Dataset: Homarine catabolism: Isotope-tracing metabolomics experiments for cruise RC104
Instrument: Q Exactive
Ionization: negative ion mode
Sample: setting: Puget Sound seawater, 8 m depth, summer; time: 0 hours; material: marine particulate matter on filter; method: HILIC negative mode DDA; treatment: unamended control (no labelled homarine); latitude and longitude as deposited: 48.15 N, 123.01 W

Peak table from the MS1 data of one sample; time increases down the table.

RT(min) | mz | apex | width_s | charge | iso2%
13.35 | 228.9331 | 1.3e4 | 16 | - | -
13.35 | 254.9226 | 1.2e4 | 43 | - | -
13.38 | 61.1149 | 8.4e4 | 13 | - | -
13.38 | 131.0351 | 8.1e4 | 5 | - | -
13.38 | 134.0348 | 7.9e4 | 5 | - | -
13.38 | 163.0616 | 7.8e4 | 5 | - | -
13.38 | 133.0508 | 7.7e4 | 5 | - | -
13.38 | 121.0507 | 7.2e4 | 6 | - | -
13.38 | 171.0666 | 5.8e4 | 6 | - | -
13.38 | 159.0666 | 5.7e4 | 5 | - | -
13.38 | 157.0509 | 5.4e4 | 6 | - | -
13.38 | 175.0616 | 5.1e4 | 5 | - | -
13.38 | 147.0665 | 4.5e4 | 7 | - | -
13.38 | 189.0773 | 4.5e4 | 7 | - | -
13.38 | 90.0084 | 4.4e4 | 6 | - | -
13.38 | 162.0663 | 4.1e4 | 6 | - | -
13.38 | 149.0458 | 4.1e4 | 5 | - | -
13.38 | 186.0776 | 3.8e4 | 25 | - | -
13.38 | 93.0081 | 3.8e4 | 12 | - | -
13.38 | 121.0394 | 3.7e4 | 6 | - | -
13.38 | 116.0241 | 3.3e4 | 6 | - | -
13.38 | 160.0506 | 3.3e4 | 7 | - | -
13.38 | 133.0395 | 3.3e4 | 7 | - | -
13.38 | 133.0314 | 2.8e4 | 95 | - | -
13.38 | 119.0238 | 2.5e4 | 14 | - | -
13.38 | 173.0823 | 2.5e4 | 33 | - | -
13.38 | 140.0107 | 2.4e4 | 29 | - | -
13.38 | 173.0459 | 2.4e4 | 17 | - | -
13.38 | 172.0618 | 2.3e4 | 6 | - | -
13.38 | 174.0663 | 2.2e4 | 11 | - | -
13.38 | 164.0819 | 2.1e4 | 9 | - | -
13.38 | 139.0501 | 2.1e4 | 10 | - | -
13.38 | 190.0725 | 1.7e4 | 22 | - | -
13.38 | 216.0883 | 1.5e4 | 18 | - | -
13.38 | 198.0780 | 1.4e4 | 39 | - | -
13.38 | 245.9134 | 1.4e4 | 9 | - | -
13.38 | 94.9124 | 1.3e4 | 23 | - | -
13.38 | 112.0391 | 1.2e4 | 38 | - | -
13.40 | 230.9668 | 2.5e4 | 104 | - | -
13.40 | 119.0602 | 1.6e4 | 34 | - | -
13.40 | 318.8860 | 1.5e4 | 26 | - | -
13.40 | 314.8808 | 1.2e4 | 30 | - | -
13.40 | 137.0457 | 1.2e4 | 17 | - | -
13.42 | 134.9847 | 1.8e4 | 15 | - | -
13.42 | 96.9104 | 1.2e4 | 16 | - | -
13.42 | 253.9240 | 1.2e4 | 11 | - | -
13.42 | 268.9008 | 1.2e4 | 9 | - | -
13.44 | 103.0024 | 7.1e4 | 33 | - | -
13.44 | 121.0282 | 5.7e4 | 15 | - | -
13.44 | 100.9448 | 1.2e4 | 29 | - | -
13.44 | 106.9424 | 1.2e4 | 43 | - | -
13.46 | 61.0025 | 2.9e4 | 10 | - | -
13.46 | 123.0187 | 1.7e4 | 31 | - | -
13.46 | 154.0863 | 1.5e4 | 48 | - | -
13.46 | 92.9743 | 1.5e4 | 64 | - | -
13.46 | 221.1539 | 1.3e4 | 16 | - | -
13.46 | 222.9142 | 1.2e4 | 17 | - | -
13.48 | 264.9102 | 2.2e4 | 20 | - | -
13.48 | 221.4442 | 1.5e4 | 10 | - | -
13.51 | 115.0024 | 2.5e4 | 20 | - | -
13.51 | 146.0349 | 1.9e4 | 28 | - | -
13.51 | 284.8900 | 1.6e4 | 14 | - | -
13.51 | 152.0342 | 1.5e4 | 69 | - | -
13.51 | 110.0235 | 1.3e4 | 37 | - | -
13.53 | 142.9620 | 2.5e4 | 32 | - | -
13.53 | 118.0034 | 1.4e4 | 109 | - | -
13.55 | 121.0282 | 4.1e4 | 11 | - | -
13.55 | 61.9980 | 2.5e4 | 9 | - | -
13.55 | 288.9577 | 1.8e4 | 35 | - | -
13.55 | 244.9250 | 1.5e4 | 10 | - | -
13.55 | 114.9850 | 1.2e4 | 31 | - | -
13.55 | 157.0105 | 1.2e4 | 30 | - | -
13.57 | 212.2363 | 4.8e4 | 7 | - | -
13.57 | 164.9384 | 3.1e4 | 40 | - | -
13.57 | 251.4223 | 1.6e4 | 11 | - | -
13.57 | 262.4135 | 1.2e4 | 10 | - | -
13.59 | 214.9330 | 2.9e4 | 63 | - | -
13.59 | 173.9767 | 2.3e4 | 70 | - | -
13.59 | 301.9244 | 1.3e4 | 47 | - | -
13.61 | 257.9471 | 2.2e4 | 66 | - | -
13.61 | 266.9199 | 1.5e4 | 12 | - | -
13.63 | 250.9625 | 1.3e4 | 24 | - | -
13.63 | 161.0823 | 1.2e4 | 23 | - | -
13.63 | 355.8698 | 1.2e4 | 9 | - | -
13.63 | 256.8901 | 1.2e4 | 7 | - | -
13.65 | 340.9160 | 1.5e4 | 46 | - | -
13.65 | 245.9133 | 1.5e4 | 7 | - | -
13.65 | 61.0041 | 1.4e4 | 23 | - | -
13.65 | 212.9272 | 1.2e4 | 9 | - | -
13.65 | 142.0037 | 1.2e4 | 10 | - | -
13.67 | 61.1149 | 7.6e4 | 10 | - | -
13.67 | 111.0551 | 5.0e4 | 33 | - | -
13.67 | 211.2789 | 4.3e4 | 8 | - | -
13.67 | 212.8740 | 4.3e4 | 19 | - | -
13.67 | 125.0344 | 3.4e4 | 6 | - | -
13.67 | 114.0184 | 2.8e4 | 16 | - | -
13.67 | 152.0454 | 1.8e4 | 7 | - | -
13.67 | 228.9330 | 1.5e4 | 12 | - | -
13.67 | 191.0566 | 1.3e4 | 20 | - | -
13.67 | 139.0501 | 1.3e4 | 12 | - | -
13.69 | 123.6850 | 1.2e4 | 29 | - | -
13.71 | 94.9629 | 4.6e4 | 122 | - | -
13.71 | 220.9440 | 1.9e4 | 19 | - | -
13.73 | 210.0589 | 4.0e4 | 85 | - | -
13.73 | 253.9021 | 1.7e4 | 9 | - | -
13.75 | 211.9114 | 4.3e4 | 24 | - | -
13.75 | 326.8748 | 1.7e4 | 19 | - | -
13.75 | 248.9728 | 1.4e4 | 15 | - | -
13.75 | 87.0186 | 1.3e4 | 58 | - | -
13.75 | 203.9283 | 1.3e4 | 29 | - | -
13.78 | 96.9761 | 4.0e4 | 10 | - | -
13.78 | 263.9114 | 3.0e4 | 54 | - | -
13.78 | 212.1223 | 1.4e4 | 39 | - | -
13.78 | 273.9248 | 1.3e4 | 50 | - | -
13.80 | 131.0350 | 3.8e4 | 9 | - | -
13.80 | 212.1325 | 2.9e4 | 17 | - | -
13.80 | 264.4118 | 2.2e4 | 18 | - | -
13.80 | 271.9004 | 2.0e4 | 13 | - | -
13.80 | 146.0964 | 1.9e4 | 38 | - | -
13.80 | 274.9089 | 1.8e4 | 37 | - | -
13.80 | 262.9119 | 1.5e4 | 33 | - | -
13.80 | 127.0501 | 1.2e4 | 14 | - | -
13.80 | 133.9435 | 1.2e4 | 12 | - | -
13.80 | 230.9542 | 1.2e4 | 12 | - | -
13.82 | 316.9011 | 2.2e4 | 72 | - | -
13.82 | 290.9220 | 1.7e4 | 48 | - | -
13.82 | 290.9552 | 1.5e4 | 18 | - | -
13.82 | 232.9237 | 1.4e4 | 17 | - | -
13.85 | 129.0909 | 2.3e4 | 43 | - | -
13.85 | 116.9583 | 1.5e4 | 11 | - | -
13.85 | 267.9022 | 1.4e4 | 49 | - | -
13.87 | 61.0167 | 7.8e4 | 5 | - | -
13.87 | 121.0282 | 3.3e4 | 12 | - | -
13.87 | 262.9013 | 2.5e4 | 6 | - | -
13.87 | 105.9346 | 2.2e4 | 41 | - | -
13.87 | 259.0221 | 1.5e4 | 17 | - | -
13.87 | 139.9743 | 1.2e4 | 21 | - | -
13.89 | 150.9583 | 4.6e4 | 54 | - | -
13.89 | 256.9463 | 4.5e4 | 124 | - | -
13.89 | 215.0820 | 1.7e4 | 50 | - | -
13.89 | 264.9105 | 1.6e4 | 12 | - | -
13.89 | 244.9249 | 1.4e4 | 12 | - | -
13.89 | 242.4231 | 1.2e4 | 8 | - | -
13.91 | 61.1149 | 8.1e4 | 7 | - | -
13.91 | 211.2786 | 4.4e4 | 11 | - | -
13.91 | 136.9782 | 2.2e4 | 32 | - | -
13.91 | 92.9660 | 1.9e4 | 71 | - | -
13.91 | 348.3819 | 1.3e4 | 12 | - | -
13.91 | 211.7863 | 1.3e4 | 36 | - | -
13.91 | 267.9190 | 1.2e4 | 13 | - | -
13.94 | 94.9917 | 3.5e4 | 73 | - | -
13.94 | 264.9427 | 2.6e4 | 30 | - | -
13.94 | 61.0017 | 1.8e4 | 45 | - | -
13.94 | 322.9180 | 1.3e4 | 33 | - | -
13.94 | 249.9658 | 1.3e4 | 9 | - | -
13.95 | 222.9293 | 4.0e4 | 114 | - | -
13.95 | 156.9385 | 1.9e4 | 13 | - | -
13.95 | 123.7070 | 1.2e4 | 15 | - | -
13.95 | 187.9298 | 1.2e4 | 27 | - | -
13.97 | 131.0351 | 4.8e4 | 7 | - | -
13.97 | 198.0778 | 2.0e4 | 17 | - | -
13.97 | 154.0862 | 1.4e4 | 37 | - | -
13.97 | 274.9217 | 1.3e4 | 57 | - | -
13.97 | 234.4345 | 1.2e4 | 11 | - | -
13.97 | 157.0102 | 1.2e4 | 11 | - | -
13.97 | 256.8903 | 1.2e4 | 30 | - | -
13.99 | 251.9205 | 1.4e4 | 10 | - | -
13.99 | 212.3616 | 1.3e4 | 27 | - | -
13.99 | 134.9846 | 1.2e4 | 38 | - | -
13.99 | 102.9873 | 1.1e4 | 55 | - | -
14.01 | 212.0185 | 3.3e4 | 8 | - | -
14.01 | 157.9968 | 1.7e4 | 14 | - | -
14.03 | 156.9421 | 6.4e4 | 157 | - | -
14.06 | 61.0167 | 5.4e4 | 8 | - | -
14.06 | 144.0556 | 3.1e4 | 14 | - | -
14.06 | 173.0824 | 3.0e4 | 5 | - | -
14.06 | 193.9724 | 2.4e4 | 21 | - | -
14.06 | 216.0883 | 2.2e4 | 37 | - | -
14.06 | 270.0654 | 2.2e4 | 25 | - | -
14.06 | 125.8990 | 1.6e4 | 21 | - | -
14.06 | 146.0349 | 1.6e4 | 13 | - | -
14.06 | 340.9159 | 1.5e4 | 30 | - | -
14.06 | 211.0664 | 1.2e4 | 15 | - | -
14.06 | 199.9374 | 1.2e4 | 17 | - | -
14.08 | 131.0351 | 4.8e4 | 7 | - | -
14.08 | 121.0282 | 2.9e4 | 22 | - | -
14.08 | 113.0343 | 2.4e4 | 39 | - | -
14.08 | 258.9439 | 2.3e4 | 79 | - | -
14.08 | 127.0501 | 2.1e4 | 7 | - | -
14.08 | 220.9439 | 1.9e4 | 30 | - | -
14.08 | 92.9743 | 1.7e4 | 44 | - | -
14.08 | 194.9692 | 1.6e4 | 44 | - | -
14.08 | 69.0081 | 1.6e4 | 14 | - | -
14.08 | 116.0340 | 1.6e4 | 32 | - | -
14.08 | 298.9031 | 1.5e4 | 68 | - | -
14.08 | 156.0556 | 1.5e4 | 21 | - | -
14.08 | 280.9053 | 1.3e4 | 82 | - | -
14.08 | 165.0771 | 1.3e4 | 25 | - | -
14.08 | 107.0367 | 1.3e4 | 7 | - | -
14.08 | 216.0767 | 1.2e4 | 13 | - | -
14.10 | 174.9734 | 3.0e4 | 52 | - | -
14.10 | 96.0554 | 3.0e4 | 9 | - | -
14.10 | 166.0612 | 1.6e4 | 17 | - | -
14.10 | 173.0459 | 1.5e4 | 10 | - | -
14.10 | 262.4134 | 1.5e4 | 30 | - | -
14.13 | 172.9759 | 8.3e4 | 196 | - | -
14.13 | 245.9134 | 1.8e4 | 21 | - | -
14.13 | 304.8861 | 1.7e4 | 33 | - | -
14.13 | 212.1229 | 1.5e4 | 22 | - | -
14.13 | 135.0346 | 1.3e4 | 26 | - | -
14.13 | 253.9240 | 1.3e4 | 25 | - | -
14.14 | 61.1149 | 7.2e4 | 8 | - | -
14.14 | 211.2791 | 3.9e4 | 7 | - | -
14.14 | 144.9743 | 2.3e4 | 50 | - | -
14.14 | 61.0261 | 1.8e4 | 13 | - | -
14.14 | 220.9158 | 1.5e4 | 17 | - | -
14.14 | 61.0040 | 1.3e4 | 34 | - | -
14.17 | 272.9240 | 3.9e4 | 124 | - | -
14.17 | 238.9481 | 2.8e4 | 61 | - | -
14.17 | 146.0236 | 2.6e4 | 37 | - | -
14.17 | 168.9802 | 1.5e4 | 16 | - | -
14.17 | 157.0106 | 1.4e4 | 11 | - | -
14.17 | 233.9337 | 1.2e4 | 13 | - | -
14.19 | 296.8975 | 1.8e4 | 23 | - | -
14.19 | 262.9012 | 1.5e4 | 16 | - | -
14.22 | 241.9229 | 2.2e4 | 21 | - | -
14.22 | 215.9930 | 1.9e4 | 208 | - | -
14.22 | 254.9125 | 1.6e4 | 43 | - | -
14.22 | 138.9132 | 1.5e4 | 15 | - | -
14.22 | 264.4120 | 1.2e4 | 14 | - | -
14.22 | 227.0573 | 1.2e4 | 8 | - | -
14.22 | 212.3616 | 1.2e4 | 15 | - | -
14.22 | 212.1092 | 1.2e4 | 17 | - | -
14.24 | 133.0508 | 4.6e4 | 18 | - | -
14.24 | 162.0662 | 4.4e4 | 14 | - | -
14.24 | 175.0616 | 4.2e4 | 6 | - | -
14.24 | 146.0712 | 3.6e4 | 7 | - | -
14.24 | 188.9535 | 3.5e4 | 58 | - | -
14.24 | 149.0458 | 3.2e4 | 12 | - | -
14.24 | 180.9572 | 3.1e4 | 120 | - | -
14.24 | 177.0773 | 3.0e4 | 15 | - | -
14.24 | 135.0552 | 2.8e4 | 13 | - | -
14.24 | 261.9129 | 2.2e4 | 13 | - | -
14.24 | 172.0619 | 2.2e4 | 14 | - | -
14.24 | 164.0455 | 1.7e4 | 28 | - | -
14.24 | 137.0458 | 1.2e4 | 13 | - | -
14.26 | 190.0725 | 1.7e4 | 32 | - | -
14.28 | 212.0255 | 1.6e4 | 93 | - | -
14.28 | 288.9577 | 1.3e4 | 30 | - | -
14.28 | 112.0391 | 1.3e4 | 35 | - | -
14.30 | 190.9178 | 3.3e4 | 39 | - | -
14.30 | 214.9330 | 2.9e4 | 35 | - | -
14.30 | 200.9530 | 1.7e4 | 66 | - | -
14.30 | 338.8958 | 1.3e4 | 11 | - | -
14.30 | 212.0268 | 1.2e4 | 20 | - | -
14.32 | 61.1149 | 5.0e4 | 9 | - | -
14.32 | 208.9491 | 4.8e4 | 20 | - | -
14.32 | 149.9616 | 4.4e4 | 171 | - | -
14.32 | 211.9115 | 3.0e4 | 20 | - | -
14.32 | 271.9004 | 2.1e4 | 21 | - | -
14.32 | 161.0458 | 1.9e4 | 19 | - | -
14.32 | 146.0349 | 1.5e4 | 9 | - | -
14.32 | 139.0502 | 1.5e4 | 18 | - | -
14.32 | 133.0589 | 1.5e4 | 12 | - | -
14.32 | 216.9805 | 1.5e4 | 13 | - | -
14.32 | 94.0033 | 1.3e4 | 8 | - | -
14.32 | 107.0367 | 1.2e4 | 10 | - | -
14.34 | 122.0347 | 7.2e4 | 6 | - | -
14.34 | 134.0348 | 6.8e4 | 5 | - | -
14.34 | 131.0350 | 6.1e4 | 6 | - | -
14.34 | 150.0662 | 5.2e4 | 24 | - | -
14.34 | 124.0504 | 4.8e4 | 13 | - | -
14.34 | 97.0394 | 4.5e4 | 13 | - | -
14.34 | 138.0661 | 3.7e4 | 13 | - | -
14.34 | 108.0190 | 3.3e4 | 12 | - | -
14.34 | 111.0187 | 2.9e4 | 13 | - | -
14.34 | 66.0084 | 2.8e4 | 13 | - | -
14.34 | 152.0454 | 2.5e4 | 6 | - | -
14.34 | 98.0346 | 2.0e4 | 6 | - | -
14.34 | 63.9913 | 1.5e4 | 6 | - | -
14.34 | 115.0500 | 1.3e4 | 37 | - | -
14.37 | 104.0241 | 2.1e4 | 13 | - | -
14.37 | 108.0554 | 2.0e4 | 5 | - | -
14.39 | 210.9073 | 5.5e4 | 6 | - | -
14.39 | 94.9917 | 3.8e4 | 16 | - | -
14.39 | 259.0221 | 2.7e4 | 13 | - | -
14.41 | 176.9317 | 5.2e4 | 8 | - | -
14.41 | 235.1208 | 1.9e4 | 56 | - | -
14.46 | 143.1066 | 4.2e4 | 87 | - | -
14.47 | 80.9638 | 7.8e4 | 132 | - | -
14.52 | 154.9124 | 8.3e4 | 5 | - | -
14.52 | 123.6627 | 6.4e4 | 6 | - | -
14.61 | 211.2788 | 8.2e4 | 15 | - | -
14.77 | 154.9125 | 6.5e4 | 11 | - | -
14.79 | 95.9511 | 6.8e4 | 10 | - | -
14.83 | 158.0072 | 6.8e4 | 40 | - | -
14.87 | 95.0239 | 7.9e4 | 13 | - | -
14.87 | 138.0661 | 6.8e4 | 12 | - | -
14.87 | 162.0663 | 4.0e4 | 18 | - | -
14.88 | 457.8885 | 4.0e4 | 6 | - | -
14.90 | 210.9075 | 6.4e4 | 22 | - | -
14.90 | 238.8784 | 5.5e4 | 4 | - | -
14.90 | 148.1121 | 4.9e4 | 127 | - | -
14.92 | 212.2368 | 3.5e4 | 8 | - | -
14.93 | 434.8007 | 5.7e4 | 8 | - | -
14.95 | 212.1317 | 3.9e4 | 14 | - | -
14.95 | 61.1154 | 3.3e4 | 9 | - | -
14.97 | 212.8744 | 6.8e4 | 6 | - | -
14.97 | 211.2790 | 6.6e4 | 6 | - | -
14.97 | 88.9867 | 5.8e4 | 50 | - | -
14.97 | 173.0824 | 3.1e4 | 8 | - | -
14.97 | 532.7685 | 2.7e4 | 6 | - | -
14.97 | 352.8110 | 2.7e4 | 6 | - | -
14.99 | 191.0190 | 4.0e4 | 6 | - | -
14.99 | 101.0343 | 2.6e4 | 99 | - | -
15.01 | 199.1696 | 2.0e4 | 7 | - | -
15.03 | 256.8766 | 6.0e4 | 18 | - | -
15.03 | 176.9318 | 5.4e4 | 21 | - | -
15.03 | 156.0557 | 1.3e4 | 10 | - | -
15.05 | 121.0283 | 3.1e4 | 18 | - | -
15.05 | 296.8690 | 2.0e4 | 7 | - | -
15.05 | 125.8991 | 1.4e4 | 8 | - | -
15.05 | 61.9917 | 1.2e4 | 12 | - | -
15.07 | 137.0457 | 1.5e4 | 11 | - | -
15.07 | 269.8992 | 1.3e4 | 19 | - | -
15.09 | 234.9227 | 2.8e4 | 14 | - | -
15.09 | 173.0460 | 2.5e4 | 17 | - | -
15.09 | 110.0235 | 1.5e4 | 9 | - | -
15.09 | 117.0446 | 1.3e4 | 18 | - | -
15.11 | 252.9208 | 3.8e4 | 24 | - | -
15.11 | 268.8986 | 2.9e4 | 22 | - | -
15.11 | 206.1623 | 1.4e4 | 59 | - | -
15.11 | 253.9215 | 1.3e4 | 19 | - | -
15.13 | 171.1382 | 1.9e4 | 70 | - | -
15.13 | 292.9134 | 1.6e4 | 24 | - | -
15.13 | 254.9184 | 1.5e4 | 28 | - | -
15.15 | 212.1327 | 2.5e4 | 12 | - | -
15.17 | 159.0666 | 5.4e4 | 18 | - | -
15.17 | 128.9668 | 2.4e4 | 47 | - | -
15.17 | 166.0613 | 2.1e4 | 13 | - | -
15.17 | 69.0081 | 1.8e4 | 19 | - | -
15.17 | 116.0341 | 1.6e4 | 9 | - | -
15.17 | 104.0241 | 1.5e4 | 14 | - | -
15.17 | 211.7864 | 1.4e4 | 31 | - | -
15.17 | 160.0619 | 1.4e4 | 8 | - | -
15.17 | 178.0612 | 1.3e4 | 13 | - | -
15.19 | 121.0508 | 8.3e4 | 7 | - | -
15.19 | 130.0399 | 8.3e4 | 5 | - | -
15.19 | 157.0510 | 6.3e4 | 7 | - | -
15.19 | 147.0665 | 4.0e4 | 20 | - | -
15.19 | 144.0556 | 3.6e4 | 8 | - | -
15.19 | 90.0084 | 3.6e4 | 18 | - | -
15.19 | 133.0396 | 3.0e4 | 8 | - | -
15.19 | 187.0617 | 2.8e4 | 7 | - | -
15.19 | 116.0242 | 2.6e4 | 17 | - | -
15.19 | 177.0773 | 2.5e4 | 7 | - | -
15.19 | 89.0132 | 2.1e4 | 5 | - | -
15.19 | 135.0665 | 1.8e4 | 5 | - | -
15.19 | 95.0602 | 1.5e4 | 23 | - | -
15.19 | 117.0194 | 1.3e4 | 7 | - | -
15.19 | 151.0504 | 1.3e4 | 8 | - | -
15.19 | 203.0930 | 1.2e4 | 12 | - | -
15.19 | 158.0714 | 1.2e4 | 13 | - | -
15.19 | 135.0188 | 1.2e4 | 13 | - | -
15.22 | 212.0181 | 3.7e4 | 33 | - | -
15.24 | 61.0164 | 6.1e4 | 8 | - | -
15.24 | 215.0821 | 1.6e4 | 86 | - | -
15.26 | 211.2787 | 4.1e4 | 6 | - | -
15.26 | 61.9981 | 1.9e4 | 16 | - | -
15.26 | 114.9004 | 1.4e4 | 31 | - | -
15.28 | 61.1150 | 5.6e4 | 6 | - | -
15.28 | 221.1540 | 1.2e4 | 22 | - | -
15.30 | 92.9743 | 1.2e4 | 18 | - | -
15.32 | 270.0655 | 1.7e4 | 67 | - | -
15.32 | 308.8911 | 1.3e4 | 27 | - | -
15.37 | 194.9298 | 4.2e4 | 7 | - | -
15.37 | 296.8971 | 1.3e4 | 11 | - | -
15.37 | 90.9322 | 1.1e4 | 34 | - | -
15.39 | 61.0168 | 5.8e4 | 18 | - | -
15.39 | 200.9530 | 1.3e4 | 16 | - | -
15.39 | 212.8763 | 1.3e4 | 7 | - | -
15.41 | 208.9491 | 3.3e4 | 34 | - | -
15.41 | 92.9586 | 1.9e4 | 31 | - | -
15.41 | 194.9693 | 1.3e4 | 51 | - | -
15.43 | 121.0282 | 3.7e4 | 12 | - | -
15.46 | 100.9843 | 8.1e4 | 66 | - | -
15.50 | 131.0351 | 6.4e4 | 14 | - | -
15.50 | 264.9103 | 1.4e4 | 13 | - | -
15.50 | 132.0192 | 1.3e4 | 39 | - | -
15.50 | 61.0017 | 1.2e4 | 24 | - | -
15.50 | 274.9444 | 1.2e4 | 13 | - | -
15.54 | 141.0003 | 7.6e4 | 10 | - | -
15.57 | 138.9363 | 1.4e4 | 9 | - | -
15.59 | 235.1209 | 1.9e4 | 82 | - | -
15.59 | 254.9125 | 1.7e4 | 16 | - | -
15.61 | 211.2791 | 4.6e4 | 16 | - | -
15.61 | 122.9664 | 1.4e4 | 14 | - | -
15.61 | 162.0775 | 1.4e4 | 20 | - | -
15.61 | 151.0614 | 1.4e4 | 27 | - | -
15.61 | 96.0441 | 1.3e4 | 27 | - | -
